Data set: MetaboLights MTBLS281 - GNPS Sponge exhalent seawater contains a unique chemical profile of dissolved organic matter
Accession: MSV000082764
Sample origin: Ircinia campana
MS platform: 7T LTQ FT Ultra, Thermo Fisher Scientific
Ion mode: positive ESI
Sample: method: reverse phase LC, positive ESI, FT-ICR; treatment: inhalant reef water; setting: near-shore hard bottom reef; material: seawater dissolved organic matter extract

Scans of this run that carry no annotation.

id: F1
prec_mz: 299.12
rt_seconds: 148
mz_array: [237.0674,238.1082,239.1594,253.1244,254.2486,255.1742,269.1920,280.1527,281.0876,281.9999]
intensity_array: [11,12,16,19,11,17,11,44,100,16]

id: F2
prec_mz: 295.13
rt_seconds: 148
mz_array: [233.0887,235.1307,249.0866,250.0701,251.0598,259.1246,265.1634,276.1014,277.1118,278.0652]
intensity_array: [6,8,11,8,12,5,13,19,100,11]

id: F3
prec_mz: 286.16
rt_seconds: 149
mz_array: [224.0834,226.0418,240.0626,240.9931,242.0555,250.1304,256.0886,268.0836,269.1490,276.7967]
intensity_array: [4,100,14,4,8,8,7,79,10,5]

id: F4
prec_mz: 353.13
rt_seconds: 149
mz_array: [290.1051,293.1215,307.0828,308.1172,309.1750,317.1096,323.1381,334.1535,335.0797,336.1165]
intensity_array: [8,8,16,8,19,7,12,17,100,22]

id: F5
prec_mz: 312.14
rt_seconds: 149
mz_array: [208.1255,238.0335,250.1695,252.0761,266.1389,268.1978,276.0798,282.1315,294.1049,295.0805]
intensity_array: [5,4,6,8,13,24,9,10,100,12]

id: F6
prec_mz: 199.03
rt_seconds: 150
mz_array: [82.9608,95.0166,96.9883,106.9873,120.9938,153.1193,157.9123,163.0893,180.0743,181.0701]
intensity_array: [30,18,24,21,18,17,38,22,34,100]

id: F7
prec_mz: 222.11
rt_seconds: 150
mz_array: [148.0426,160.0689,162.0060,176.0037,178.0524,192.0881,203.9911,204.9868,207.0887,212.8502]
intensity_array: [13,8,9,26,12,7,100,10,11,11]

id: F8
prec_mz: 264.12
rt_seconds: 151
mz_array: [202.2267,204.0477,205.0697,218.0884,220.0980,234.2292,236.0879,246.0932,246.9899,255.1686]
intensity_array: [8,10,7,24,24,7,8,100,12,6]

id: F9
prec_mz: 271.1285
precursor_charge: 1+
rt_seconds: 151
mz_array: [209.1683,210.0164,211.0259,211.9208,225.1824,227.1064,235.0884,243.0520,253.1086,254.0721]
intensity_array: [9,7,14,8,19,16,7,9,100,11]

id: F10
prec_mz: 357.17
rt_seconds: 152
mz_array: [225.0643,254.1417,286.1383,298.0727,311.0327,313.0611,321.0907,338.1250,339.1440,340.0781]
intensity_array: [12,100,9,11,10,12,10,9,80,15]

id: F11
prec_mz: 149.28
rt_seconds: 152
mz_array: [105.0330,106.0914,107.0022,121.0155,121.9716,126.0584,130.9352,131.9469,135.1246,139.8225]
intensity_array: [10,9,17,44,14,7,100,16,12,12]

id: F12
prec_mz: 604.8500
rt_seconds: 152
mz_array: [543.1801,550.9111,559.1464,560.2371,561.1526,568.1622,569.1271,586.0945,587.1123,595.4572]
intensity_array: [17,11,11,31,24,12,23,84,100,13]

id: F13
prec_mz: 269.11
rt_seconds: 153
mz_array: [207.0874,209.1498,223.0126,225.0493,227.0981,233.0068,239.0742,250.1536,251.0397,252.2006]
intensity_array: [10,8,18,20,7,13,11,9,100,13]

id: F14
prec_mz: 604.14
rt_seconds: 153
mz_array: [558.1644,559.0970,560.1454,561.2275,568.1688,573.1797,574.1929,585.2226,586.1085,587.2844]
intensity_array: [8,18,20,9,14,8,14,31,100,20]

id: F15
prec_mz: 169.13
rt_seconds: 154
mz_array: [108.9397,110.9963,123.0252,124.9896,126.0425,127.0058,142.0597,150.9740,151.9556,160.1254]
intensity_array: [14,58,19,10,11,18,14,100,51,11]

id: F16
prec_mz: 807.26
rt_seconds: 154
mz_array: [488.3678,644.1494,709.2050,745.2579,746.2469,763.1971,772.2585,787.7437,788.9998,789.7209]
intensity_array: [25,20,16,26,20,17,15,13,100,17]

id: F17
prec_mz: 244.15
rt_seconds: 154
mz_array: [184.0101,197.9506,199.1535,200.1883,202.1118,208.0985,214.1597,216.1026,226.0869,227.0556]
intensity_array: [27,17,5,5,6,11,7,8,100,12]

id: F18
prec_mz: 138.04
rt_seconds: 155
mz_array: [81.9840,94.9260,95.9023,96.9879,102.0356,108.9815,110.0061,110.9503,119.9393,128.9750]
intensity_array: [8,7,61,25,9,6,39,19,100,5]

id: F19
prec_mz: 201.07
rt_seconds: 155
mz_array: [128.8640,141.9617,155.1487,168.0418,173.0927,182.0674,182.9583,184.0894,185.8909,192.2411]
intensity_array: [11,16,15,18,10,5,32,13,100,6]

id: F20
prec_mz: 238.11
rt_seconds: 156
mz_array: [147.0033,175.9870,178.0993,179.0876,192.0458,194.0921,208.0292,210.2498,220.0962,221.0666]
intensity_array: [7,10,8,11,20,13,9,6,100,13]

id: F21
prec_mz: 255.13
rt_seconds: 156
mz_array: [195.0883,208.2100,209.0820,211.1285,219.0816,225.0622,227.2146,236.1379,237.0062,238.0835]
intensity_array: [11,6,19,11,12,7,8,18,100,12]

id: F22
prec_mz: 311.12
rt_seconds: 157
mz_array: [231.1189,249.0979,251.0811,265.1381,267.1091,275.0874,281.0763,283.1736,293.1529,294.1141]
intensity_array: [2,6,8,13,12,9,8,5,100,9]

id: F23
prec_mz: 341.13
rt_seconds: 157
mz_array: [250.9969,279.1110,295.1123,296.1357,297.1318,305.1092,311.2286,322.1214,323.1089,324.0619]
intensity_array: [6,7,14,7,13,16,8,13,100,14]

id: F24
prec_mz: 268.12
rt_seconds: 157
mz_array: [206.0268,208.0892,208.9863,222.0864,224.1237,232.0645,238.0313,240.1691,250.0538,251.0558]
intensity_array: [7,17,9,22,9,10,5,6,100,10]

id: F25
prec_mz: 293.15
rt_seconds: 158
mz_array: [231.1256,247.1172,248.1541,249.1563,263.0641,265.2047,274.1605,275.1136,276.0407,293.1538]
intensity_array: [10,19,11,30,29,10,12,100,27,41]

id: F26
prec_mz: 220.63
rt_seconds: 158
mz_array: [174.0237,174.9991,175.9191,177.0322,177.9346,179.0642,192.0068,193.1199,202.0952,203.0297]
intensity_array: [27,39,17,27,20,18,21,18,100,97]

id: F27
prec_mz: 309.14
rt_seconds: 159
mz_array: [247.0881,249.0588,263.1380,264.1082,265.1757,273.0491,279.1298,290.1952,291.0625,292.0638]
intensity_array: [9,9,17,16,17,8,12,27,100,25]

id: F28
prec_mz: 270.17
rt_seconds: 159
mz_array: [156.0762,208.2599,210.1193,224.1081,226.0369,234.1146,240.1120,252.0727,253.0274,260.8557]
intensity_array: [10,5,29,21,7,11,6,100,7,5]

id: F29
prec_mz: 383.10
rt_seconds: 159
mz_array: [318.9818,321.0937,323.0570,337.0074,339.0524,346.9985,353.1262,364.2383,365.0813,366.1504]
intensity_array: [3,7,4,15,16,11,7,6,100,14]

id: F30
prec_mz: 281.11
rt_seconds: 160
mz_array: [219.1231,221.0863,235.1049,236.0955,237.1233,251.1176,262.1585,263.1085,264.0460,281.1071]
intensity_array: [10,10,18,8,12,13,20,100,14,19]
